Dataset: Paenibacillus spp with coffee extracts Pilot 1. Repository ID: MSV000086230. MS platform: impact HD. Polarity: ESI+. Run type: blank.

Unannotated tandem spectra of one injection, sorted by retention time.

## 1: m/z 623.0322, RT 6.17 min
540.0035,10000
623.0305,7708
559.1288,4935
477.9840,3842
558.0140,3021
475.9873,2589
393.9614,2294
455.9804,2160
560.1300,1825
413.9692,1382

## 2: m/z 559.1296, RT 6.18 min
559.1290,10000
357.0565,555
301.0455,497
225.0241,488
223.0435,430
299.0484,383
286.9928,319
227.0210,276
300.0489,250
284.9937,237

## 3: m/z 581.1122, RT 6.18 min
541.1191,10000
542.1201,5488
299.0473,5117
543.1152,4319
467.0966,2764
301.1976,2372
210.9977,2024
136.9695,1938
167.0301,1914
544.1266,1899

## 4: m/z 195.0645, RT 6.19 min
138.0358,10000
110.0364,3213
195.0642,2230
123.0095,1543
109.0045,854
83.0204,783
98.0236,655
139.0373,359
111.0202,313
153.0389,197

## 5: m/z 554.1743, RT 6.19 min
223.0432,10000
355.0591,9727
299.0479,9448
225.0237,8374
284.9945,7031
356.0602,4143
300.0477,3223
357.0573,2671
224.0443,2529
281.0358,2152

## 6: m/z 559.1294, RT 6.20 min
559.1293,10000
357.0567,449
301.0466,436
223.0432,412
225.0254,405
227.0200,365
299.0472,337
286.9914,273
300.0484,240
224.0435,223

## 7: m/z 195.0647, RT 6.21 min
138.0356,10000
110.0373,2029
195.0645,1833
123.0111,1164
83.0212,693
109.0053,530
154.0473,400
69.0014,219
124.0782,191
153.0398,163

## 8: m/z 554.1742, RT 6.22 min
355.0596,10000
299.0486,8105
223.0429,6875
284.9940,6543
225.0224,6479
356.0623,3408
300.0471,3403
281.0364,2455
228.9633,2170
224.0449,2098

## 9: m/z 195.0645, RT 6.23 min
138.0354,10000
195.0646,2416
110.0366,2139
123.0103,1564
83.0211,947
139.0374,537
109.0059,352
98.0231,334
154.0467,332
111.0212,311

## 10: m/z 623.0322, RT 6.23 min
540.0035,10000
623.0313,7469
477.9845,3463
558.0132,2934
475.9893,2190
393.9615,2103
455.9817,1774
413.9688,1693
415.9653,1400
331.9423,1158

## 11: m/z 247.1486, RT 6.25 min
124.0547,10000
148.0583,2445
165.0860,1237
154.0465,818
120.0490,616
107.0245,541
125.0546,357
80.9090,324
83.0214,315

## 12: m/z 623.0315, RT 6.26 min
540.0036,10000
623.0305,8582
477.9845,3939
558.0156,3753
393.9625,2187
455.9820,2116
475.9897,1890
413.9685,1781
331.9430,1534
415.9657,1466

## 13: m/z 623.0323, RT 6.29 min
540.0027,10000
623.0313,9043
477.9849,4551
558.0135,3272
393.9613,2244
475.9885,2175
455.9823,2111
413.9684,1674
415.9644,1488
331.9429,1474

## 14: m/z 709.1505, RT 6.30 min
709.1512,10000
228.9642,1254
186.9711,310
184.8642,272
214.9488,231
392.9798,199
246.9080,197
188.9465,177
268.9817,173
559.1280,145

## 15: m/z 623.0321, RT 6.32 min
540.0027,10000
623.0312,8642
477.9830,4593
558.0139,3542
393.9620,2806
475.9893,2489
455.9842,1916
413.9682,1730
331.9421,1677
415.9659,1358

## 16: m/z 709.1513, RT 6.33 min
709.1518,10000
228.9629,935
223.0426,266
188.9444,232
214.9459,217
268.9891,171
707.1763,171
706.5179,169
357.0572,168
104.9571,149

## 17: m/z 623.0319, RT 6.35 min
540.0044,10000
623.0312,8053
477.9842,3766
558.0137,3511
393.9616,2451
475.9900,2385
455.9825,2091
415.9658,1594
331.9417,1572
413.9701,1468

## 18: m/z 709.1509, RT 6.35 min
709.1514,10000
228.9643,1500
706.5141,605
705.5126,515
188.9458,355
186.9709,316
392.9795,270
266.8770,267
707.1565,253
366.8247,228

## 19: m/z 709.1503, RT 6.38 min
709.1503,10000
228.9633,2380
705.5143,1130
670.4575,982
214.9473,894
188.9445,718
707.4644,691
184.8652,658
266.8722,587
706.5200,565

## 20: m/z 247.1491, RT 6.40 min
124.0545,10000
148.0585,2654
165.0870,1185
125.0546,614
107.0241,543
120.0452,483
184.8641,450
82.9038,411
149.0508,400

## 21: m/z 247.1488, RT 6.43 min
124.0548,10000
148.0560,2766
83.0205,1379
165.0855,1290
120.0485,853
107.0246,837
104.9558,771
154.0459,756
125.0581,682
65.9921,615

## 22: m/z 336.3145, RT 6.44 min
104.9567,10000
186.9702,2419
184.8674,1292
133.0683,904
95.0481,864
172.9540,740
93.0325,715
90.9392,676
254.9687,660
83.0456,477

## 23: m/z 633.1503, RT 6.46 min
633.1497,10000
357.0578,437
355.0590,229
223.0434,211
356.0581,180
358.0567,158
301.0453,147
299.0499,138
225.0272,137
286.9923,137

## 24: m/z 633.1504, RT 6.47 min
633.1495,10000
357.0583,417
356.0583,227
299.0482,220
225.0246,204
355.0588,201
286.9926,199
223.0432,193
284.9945,191
224.0448,159

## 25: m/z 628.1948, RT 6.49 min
355.0594,10000
223.0431,5190
299.0481,5142
284.9947,4546
356.0607,3376
225.0231,2871
359.0182,2568
357.0591,1769
300.0492,1411
224.0444,1279

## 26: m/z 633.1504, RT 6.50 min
633.1500,10000
357.0579,578
223.0436,316
355.0582,274
299.0471,271
356.0594,261
301.0454,250
284.9955,222
286.9928,209
225.0253,195

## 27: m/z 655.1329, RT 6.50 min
467.0967,10000
541.1180,8218
210.9980,6855
468.0987,5654
542.1199,4365
469.0942,3386
543.1179,2700
285.0217,2333
615.1428,2177
655.1330,1968

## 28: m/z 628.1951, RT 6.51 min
355.0596,10000
299.0473,5308
223.0432,4910
284.9950,4590
356.0603,4019
225.0230,3142
359.0185,2930
357.0569,2190
281.0358,1859
300.0479,1666

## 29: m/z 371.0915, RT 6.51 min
284.9940,10000
266.9820,5811
299.0488,4685
268.9625,3586
285.9956,2146
73.0051,1711
283.0158,1595
303.0066,1431
267.9845,1427
286.9868,1399

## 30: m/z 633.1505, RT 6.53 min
633.1495,10000
357.0578,677
355.0589,435
301.0454,338
223.0430,337
299.0477,330
284.9947,309
356.0600,297
225.0270,288
286.9925,267

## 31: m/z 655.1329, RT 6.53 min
467.0976,10000
541.1180,7104
210.9981,5405
468.0968,5327
542.1193,4763
543.1172,3057
469.0968,2732
615.1403,2295
285.0231,2156
655.1339,1893

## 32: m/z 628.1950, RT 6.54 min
355.0594,10000
299.0478,5220
223.0429,5156
284.9946,4490
356.0595,3958
225.0236,3135
359.0182,2527
357.0579,2091
300.0484,1775
281.0361,1584

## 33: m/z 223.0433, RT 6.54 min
208.9900,10000
190.9774,6631
207.0100,6274
169.0093,1294
208.0112,1121
210.9893,858
196.9525,851
209.9905,840
192.9762,820
150.9955,668

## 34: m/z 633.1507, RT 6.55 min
633.1498,10000
357.0578,728
355.0592,404
301.0452,381
356.0603,377
299.0484,349
223.0431,343
225.0269,301
284.9949,285
286.9926,284

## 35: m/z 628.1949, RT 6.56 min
355.0589,10000
299.0478,5884
223.0432,5654
284.9952,5259
356.0595,4246
225.0231,3523
359.0179,2720
357.0568,2228
300.0486,1875
281.0365,1658

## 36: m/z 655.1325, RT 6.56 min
467.0955,10000
541.1173,6670
210.9978,5981
468.0976,4263
542.1194,3521
543.1172,2842
469.0961,2620
615.1373,1880
285.0226,1708
616.1402,1584

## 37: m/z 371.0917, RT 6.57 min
284.9943,10000
266.9810,5493
299.0473,3994
268.9650,3516
285.9953,2920
73.0047,2479
149.0168,1566
269.9647,1555
300.0495,1555
167.0275,1545

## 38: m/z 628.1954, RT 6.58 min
355.0592,10000
299.0479,8188
223.0434,6328
284.9952,6147
225.0234,4377
359.0194,3269
356.0589,3264
357.0572,2637
224.0443,1930
281.0354,1718

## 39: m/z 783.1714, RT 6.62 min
783.1703,10000
633.1564,168
356.0580,157
359.0202,126
329.2327,125
299.0482,117
184.0483,105
634.1500,96
184.8637,87
228.9623,76

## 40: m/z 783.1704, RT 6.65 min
783.1699,10000
355.0639,161
223.0410,143
225.0231,141
104.9568,123
184.8658,117
228.9659,115
781.1792,113
346.7712,90
356.0672,90

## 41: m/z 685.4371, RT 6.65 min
685.4366,10000
519.2590,1464
520.2598,511
228.9652,257
184.8676,238
214.9455,142
186.9712,141
683.4368,119
346.7831,111
413.2536,111

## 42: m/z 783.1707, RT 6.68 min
783.1700,10000
393.2911,770
413.2578,585
355.0610,264
186.9727,249
184.8668,245
781.1974,222
414.2686,183
346.7850,144
356.0661,144

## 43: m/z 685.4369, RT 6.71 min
685.4360,10000
519.2554,1044
184.8646,404
520.2596,363
228.9628,182
284.7997,153
226.8574,118
346.7779,107
104.9560,97
214.9520,93

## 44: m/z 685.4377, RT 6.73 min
685.4374,10000
519.2622,658
520.2611,347
268.9832,204
184.8676,180
228.9649,156
104.9567,95
266.8749,90
346.7831,78
264.8843,76

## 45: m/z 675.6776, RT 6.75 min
338.3300,10000
321.3030,3032
339.3330,2522
303.2916,1660
97.0639,988
135.0859,849
322.3059,746
149.1048,742
114.0560,731
83.0462,608

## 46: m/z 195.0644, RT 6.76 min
138.0363,10000
110.0368,2496
195.0641,2354
123.0094,989
83.0211,793
139.0402,522
109.0072,510
69.0015,314
124.0792,305
154.0425,253

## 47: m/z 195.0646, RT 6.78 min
138.0363,10000
195.0633,2939
110.0366,2732
123.0095,1525
83.0200,1000
109.0050,444
111.0220,406
139.0423,333

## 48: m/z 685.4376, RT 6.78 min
685.4366,10000
519.2585,756
355.0615,403
520.2618,258
184.8647,250
359.0201,226
299.0484,195
356.0588,187
186.9730,140
228.9645,139

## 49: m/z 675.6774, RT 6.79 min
338.3299,10000
339.3339,3882
321.3013,3079
303.2898,1969
184.8642,1263
156.1095,856
149.1053,835
114.0597,807
135.0854,739
142.0924,728

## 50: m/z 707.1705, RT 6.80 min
707.1700,10000
357.0576,392
355.0585,245
356.0591,217
299.0488,212
361.0160,162
223.0427,161
301.0473,147
359.0169,135
300.0484,123

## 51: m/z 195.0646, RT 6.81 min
138.0359,10000
195.0639,3311
110.0373,2209
83.0208,1105
123.0102,989
109.0061,379
68.9984,281
135.0123,249
151.0727,246

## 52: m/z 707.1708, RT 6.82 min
707.1707,10000
357.0575,351
355.0601,311
356.0603,268
223.0434,226
301.0456,220
299.0487,214
361.0158,210
284.9935,162
359.0188,161

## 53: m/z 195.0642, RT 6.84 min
138.0356,10000
110.0367,2480
195.0648,2290
123.0112,1981
109.0046,470
139.0391,455
83.0203,423
70.0235,228
97.0023,204

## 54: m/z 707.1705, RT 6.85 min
707.1699,10000
357.0577,420
355.0583,291
356.0596,225
299.0474,225
223.0434,211
361.0161,174
301.0454,164
359.0187,164
300.0490,124

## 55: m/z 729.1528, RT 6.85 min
467.0971,10000
541.1178,7964
285.0228,5547
468.0971,4438
542.1188,4199
469.0950,2668
543.1168,2646
685.4360,1405
286.0234,1289
210.9977,1237

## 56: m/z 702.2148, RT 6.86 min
355.0589,10000
299.0477,5493
359.0186,4890
223.0433,4387
356.0597,3877
284.9951,3530
225.0225,2238
357.0582,2145
429.0815,1968
371.0915,1824

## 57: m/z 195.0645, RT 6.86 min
138.0359,10000
110.0364,3025
195.0647,3008
123.0102,2494
83.0203,1011
139.0370,471
136.0180,339
111.0211,329

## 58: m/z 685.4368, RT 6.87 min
685.4366,10000
355.0597,3235
359.0184,2201
299.0470,1219
223.0441,1216
284.9957,1019
225.0234,999
356.0586,984
360.0174,943
429.0822,813

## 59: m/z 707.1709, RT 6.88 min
707.1702,10000
357.0570,350
355.0582,306
299.0481,226
356.0595,211
223.0431,194
361.0160,173
301.0452,169
359.0196,168
284.9938,152

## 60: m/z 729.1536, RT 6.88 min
467.0968,10000
541.1181,7539
285.0229,5225
542.1190,4341
468.0981,4141
469.0959,2725
543.1166,2427
685.4374,1444
210.9973,1285
286.0239,1138

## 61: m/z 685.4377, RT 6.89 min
685.4368,10000
355.0583,2009
359.0193,1871
284.9955,1215
223.0420,1096
299.0475,1076
356.0611,797
519.2590,699
429.0804,695
225.0231,684

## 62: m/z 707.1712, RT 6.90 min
707.1705,10000
357.0579,386
356.0609,274
355.0587,244
299.0479,227
301.0477,187
223.0435,178
359.0201,174
361.0152,174
284.9949,161

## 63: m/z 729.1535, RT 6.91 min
467.0975,10000
541.1185,7563
285.0232,4802
542.1190,4351
468.0973,4126
543.1159,2915
469.0957,2869
685.4355,2778
686.4417,1511
210.9979,1382

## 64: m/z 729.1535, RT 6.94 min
685.4364,10000
686.4378,5220
467.0947,1533
541.1169,1337
687.4454,1203
285.0229,1074
542.1221,831
250.1598,671
468.0994,632
359.0482,547

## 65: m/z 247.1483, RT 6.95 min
124.0546,10000
148.0583,2242
184.8642,1804
107.0257,1091
165.0868,726
104.9568,412
80.9100,378
82.9057,318
120.0492,301

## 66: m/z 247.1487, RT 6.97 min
124.0545,10000
148.0582,2383
184.8635,1044
107.0253,762
165.0911,627
125.0561,475
83.0203,283
104.9590,243

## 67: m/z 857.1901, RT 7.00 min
857.1903,10000
228.9620,211
242.8338,178
710.1650,143
816.0627,142
186.9716,140
346.7791,132
184.8660,121
707.1763,121

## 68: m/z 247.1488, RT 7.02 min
124.0542,10000
148.0591,2729
184.8654,1543
107.0255,1434
80.9082,632
165.0868,427
149.0551,282

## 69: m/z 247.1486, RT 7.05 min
124.0546,10000
148.0572,2983
184.8650,1631
165.0882,1062
107.0250,722
154.0465,340
166.9823,336
82.9042,311
120.0490,299

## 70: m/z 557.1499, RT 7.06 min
557.1487,10000
184.8647,3997
104.9568,2559
486.4245,1239
186.9695,1208
266.8786,984
185.8655,884
487.4316,853
228.9623,784
555.4158,691

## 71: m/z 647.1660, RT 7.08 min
647.1655,10000
237.0589,903
357.0578,735
355.0604,712
238.0607,592
358.0577,566
299.0490,489
184.8635,417
300.0468,416
239.0613,406

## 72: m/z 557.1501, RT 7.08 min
557.1490,10000
184.8644,7212
104.9549,2122
186.9699,1903
486.4312,1770
266.8755,1733
519.2643,1625
302.8466,1237
554.3577,1224
123.0832,970

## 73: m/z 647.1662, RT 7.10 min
647.1646,10000
237.0601,818
357.0578,783
301.0445,563
184.8658,546
355.0596,525
239.0596,399
284.9953,325
238.0619,320
284.8012,310

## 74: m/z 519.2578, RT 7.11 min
519.2574,10000
184.8642,1059
104.9562,448
517.4724,399
444.3835,283
123.0842,281
517.3690,281
447.3908,233
445.3837,205
446.3904,197

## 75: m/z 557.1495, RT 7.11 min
184.8646,10000
557.1509,9204
104.9569,5933
346.7741,4438
186.9708,3354
486.4185,2598
185.8620,2515
123.0851,2271
182.8698,1942
266.8730,1860

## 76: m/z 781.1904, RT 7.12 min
781.1906,10000
356.0598,373
357.0588,367
355.0589,322
299.0482,185
301.0471,159
284.9956,152
361.0163,147
223.0416,133
431.0833,116

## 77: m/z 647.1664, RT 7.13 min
647.1678,10000
184.8657,3152
357.0568,1102
299.0481,1061
587.5454,952
237.0573,901
355.0637,788
301.0462,779
104.9569,692
238.0639,646

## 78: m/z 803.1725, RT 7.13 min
541.1180,10000
467.0965,7837
359.0462,5864
542.1183,5732
468.0971,3723
543.1163,3623
469.0949,2327
285.0229,1896
360.0467,1548
544.1160,1284

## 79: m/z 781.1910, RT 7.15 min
781.1907,10000
355.0597,396
357.0583,342
299.0481,292
356.0609,287
360.0194,179
284.9940,171
300.0475,168
359.0180,168
301.0450,168

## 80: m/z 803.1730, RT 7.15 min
541.1183,10000
467.0964,6875
359.0465,5552
542.1197,5190
543.1174,3474
468.0976,3184
469.0962,2074
360.0477,1755
285.0227,1676
544.1167,1030

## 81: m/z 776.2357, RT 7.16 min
355.0594,10000
299.0472,5117
359.0188,4019
356.0599,3015
223.0433,2605
284.9941,2502
371.0924,2252
429.0818,1713
357.0582,1523
225.0235,1484

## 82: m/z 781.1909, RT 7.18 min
781.1903,10000
355.0597,408
356.0605,380
357.0576,359
299.0479,264
359.0169,214
223.0437,179
361.0151,173
300.0493,157
284.9948,142

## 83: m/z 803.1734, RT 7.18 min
541.1180,10000
467.0967,7007
359.0467,5811
542.1185,5366
543.1165,3694
468.0974,3313
469.0956,2079
360.0471,1724
285.0224,1674
544.1171,1215

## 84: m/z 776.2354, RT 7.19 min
355.0593,10000
299.0480,4529
359.0185,4143
356.0599,3560
223.0438,2815
284.9945,2496
371.0916,2129
357.0573,1990
429.0802,1875
281.0352,1243

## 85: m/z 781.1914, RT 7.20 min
781.1905,10000
355.0595,541
357.0581,501
356.0601,385
299.0476,383
300.0489,240
359.0178,234
223.0428,216
284.9950,198
301.0457,196

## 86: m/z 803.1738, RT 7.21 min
541.1186,10000
467.0970,7578
359.0468,5430
542.1192,5200
543.1165,3599
468.0976,3320
469.0960,2122
285.0233,1666
360.0475,1587
544.1169,1176

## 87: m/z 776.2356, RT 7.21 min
355.0597,10000
299.0477,5249
359.0182,4309
356.0596,3855
223.0430,3518
284.9944,2844
371.0916,2551
357.0575,2155
429.0816,1907
300.0488,1499

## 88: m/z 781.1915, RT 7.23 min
781.1911,10000
355.0597,623
357.0573,562
356.0604,452
299.0482,404
359.0181,271
301.0459,259
284.9948,256
361.0157,248
223.0433,238

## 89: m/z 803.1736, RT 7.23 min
541.1183,10000
467.0972,7065
359.0467,5151
542.1188,5098
543.1172,3462
468.0974,3337
469.0951,2109
360.0472,1619
285.0229,1560
544.1172,1152

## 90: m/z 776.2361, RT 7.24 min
355.0598,10000
299.0478,5073
359.0179,4106
356.0603,3926
223.0430,3213
284.9945,2781
357.0582,2235
371.0913,2144
429.0817,1700
281.0361,1564

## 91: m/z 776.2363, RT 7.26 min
355.0593,10000
299.0475,5347
359.0190,4082
356.0602,3579
223.0436,3367
284.9944,2976
371.0920,2094
357.0568,2058
429.0815,2025
225.0235,1486

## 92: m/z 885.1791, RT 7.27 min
467.0970,10000
541.1168,8428
468.0958,5923
542.1168,4067
543.1163,3374
359.0481,3162
469.0944,3103
455.0488,2617
360.0466,1859
456.0594,1555

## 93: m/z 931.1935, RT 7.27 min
781.1907,10000
782.1912,7958
783.1890,5776
467.0981,4034
784.1876,2759
541.1169,2317
359.0446,1954
542.1168,1222
804.1717,873
785.1855,844

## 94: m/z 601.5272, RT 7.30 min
601.5267,10000
519.2575,5083
520.2625,1664
569.5042,579
186.9710,576
184.8646,519
104.9568,384
570.4972,282
284.7960,263
264.1789,237

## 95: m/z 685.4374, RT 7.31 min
685.4371,10000
519.2582,368
601.5250,171
520.2600,120
184.8638,100
186.9724,96
602.5287,52

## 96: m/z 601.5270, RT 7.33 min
601.5270,10000
519.2592,5991
520.2615,2366
184.8637,703
569.4977,616
104.9566,519
186.9713,360
570.5014,338
521.2604,331
599.5080,247

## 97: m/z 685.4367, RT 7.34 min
685.4366,10000
519.2562,331
601.5260,141
299.0492,122
184.8644,110
520.2627,94
104.9571,77
186.9695,67
602.5277,65
355.0604,60

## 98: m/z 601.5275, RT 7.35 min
601.5272,10000
519.2576,6450
520.2599,2041
186.9712,663
104.9570,603
184.8634,503
521.2654,441
569.5016,332
570.5024,239
176.0420,222

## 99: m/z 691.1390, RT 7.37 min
691.1395,10000
687.4400,1022
688.4463,589
357.0595,274
228.9650,265
186.9731,252
184.8647,228
224.0436,222
225.0368,213
299.0453,210

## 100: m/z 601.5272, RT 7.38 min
601.5263,10000
519.2581,6938
520.2617,2617
104.9569,945
184.8643,693
569.5009,656
186.9731,485
521.2664,401
172.9528,269
226.8560,258

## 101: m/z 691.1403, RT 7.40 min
691.1376,10000
687.4421,646
688.4471,361
299.0483,255
355.0604,183
357.0576,180
356.0614,179
358.0566,153
225.0207,151
223.0434,145

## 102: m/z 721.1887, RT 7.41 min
721.1866,10000
685.4360,8179
686.4379,807
237.0614,748
357.0581,690
361.0145,614
355.0607,482
360.0178,482
356.0592,435
239.0606,373

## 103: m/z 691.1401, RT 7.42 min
691.1393,10000
687.4460,435
688.4449,287
301.0443,229
186.9718,227
357.0556,219
223.0429,198
299.0510,152
300.0480,119
104.9563,109

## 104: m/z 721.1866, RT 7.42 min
721.1868,10000
685.4388,5566
357.0555,649
356.0608,594
237.0605,590
355.0598,586
686.4398,574
238.0617,532
239.0611,506
104.9571,494

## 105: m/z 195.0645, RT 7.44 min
138.0356,10000
195.0639,2118
110.0379,1948
123.0095,1242
109.0048,536

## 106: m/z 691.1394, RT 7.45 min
691.1391,10000
687.4448,415
688.4493,266
357.0546,202
301.0436,182
299.0467,181
104.9569,160
356.0621,140
186.9712,139
184.8649,139

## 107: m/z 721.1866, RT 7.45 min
721.1862,10000
685.4382,5098
357.0538,1008
237.0608,992
356.0610,717
238.0600,627
355.0621,623
359.0158,623
284.9915,520
686.4410,499

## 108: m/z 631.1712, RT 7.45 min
631.1717,10000
184.8637,1305
186.9719,1193
104.9571,817
172.9556,805
629.5771,584
162.0226,434
185.8637,371
254.9646,363
266.8776,325

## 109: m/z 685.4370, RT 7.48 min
685.4364,10000
355.0605,323
519.2568,304
299.0458,271
223.0445,173
520.2606,151
225.0241,143
284.9935,121
184.8643,112
356.0584,108

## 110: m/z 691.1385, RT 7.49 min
691.1381,10000
687.4453,1943
688.4463,1274
186.9713,745
357.0562,567
104.9573,537
228.9646,407
301.0449,318
266.8771,306
214.9455,261

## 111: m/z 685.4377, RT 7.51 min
685.4369,10000
519.2576,362
355.0579,140
186.9709,131
520.2578,117
184.8665,52

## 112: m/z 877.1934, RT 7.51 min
541.1184,10000
542.1195,4734
467.0975,3870
543.1172,3359
359.0465,3193
433.0690,2937
468.0979,1541
434.0706,1175
615.1391,1115
469.0957,1069

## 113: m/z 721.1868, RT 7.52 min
685.4373,10000
721.1868,7134
299.0464,1373
357.0526,1183
237.0610,1064
686.4411,962
355.0588,874
356.0618,723
361.0144,695
239.0574,663

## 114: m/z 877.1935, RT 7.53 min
541.1183,10000
542.1191,4832
467.0973,3853
543.1169,3271
359.0468,3240
433.0690,3027
468.0969,1565
615.1388,1234
469.0955,1094
544.1167,1091

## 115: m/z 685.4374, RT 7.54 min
685.4374,10000
519.2575,378
186.9719,122
104.9575,108
520.2622,97
223.0436,71

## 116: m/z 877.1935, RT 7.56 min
541.1185,10000
542.1188,4836
467.0967,3809
543.1169,3435
433.0688,3027
359.0467,2937
468.0979,1432
615.1386,1151
544.1173,1089
434.0697,1078

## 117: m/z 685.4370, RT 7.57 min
685.4378,10000
519.2583,356
520.2614,110
176.0428,75
104.9542,61
186.9710,59
299.0460,54
521.2709,54

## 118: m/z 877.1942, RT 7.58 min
541.1194,10000
542.1203,4658
467.0978,3745
543.1182,3218
359.0471,3127
433.0695,2812
468.0984,1554
615.1406,1143
544.1187,1069
434.0710,985
